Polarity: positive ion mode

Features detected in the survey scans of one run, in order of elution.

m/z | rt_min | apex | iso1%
572.512 | 15.50 | 2.6e1 | -
413.262 | 15.50 | 2.5e1 | -
273.162 | 15.50 | 1.9e1 | -
701.669 | 15.50 | 1.4e1 | -
648.644 | 15.51 | 4.5e1 | 65
660.638 | 15.51 | 3.6e1 | -
586.534 | 15.51 | 3.0e1 | -
589.560 | 15.51 | 2.4e1 | -
528.550 | 15.51 | 2.1e1 | -
938.559 | 15.51 | 1.9e1 | -
514.526 | 15.51 | 1.9e1 | -
639.663 | 15.51 | 1.8e1 | -
515.345 | 15.51 | 1.6e1 | -
963.579 | 15.51 | 1.4e1 | -
313.270 | 15.52 | 5.0e1 | -
508.482 | 15.52 | 3.5e1 | -
623.632 | 15.52 | 2.4e1 | -
688.661 | 15.52 | 2.3e1 | -
659.621 | 15.52 | 2.1e1 | -
527.540 | 15.52 | 1.8e1 | -
590.559 | 15.53 | 5.4e1 | -
548.515 | 15.53 | 5.2e1 | -
284.911 | 15.53 | 3.1e1 | -
561.510 | 15.53 | 2.5e1 | -
138.981 | 15.53 | 2.3e1 | -
457.317 | 15.53 | 2.2e1 | -
625.636 | 15.53 | 2.1e1 | -
558.499 | 15.53 | 2.1e1 | -
680.696 | 15.53 | 2.1e1 | -
215.124 | 15.53 | 1.6e1 | -
720.732 | 15.53 | 1.6e1 | -
928.224 | 15.53 | 1.4e1 | -
604.579 | 15.53 | 5.4e1 | -
638.654 | 15.53 | 4.4e1 | -
588.551 | 15.53 | 4.2e1 | -
553.549 | 15.53 | 3.4e1 | -
635.626 | 15.53 | 3.0e1 | -
471.330 | 15.53 | 2.7e1 | -
498.505 | 15.53 | 2.6e1 | -
598.618 | 15.53 | 1.7e1 | -
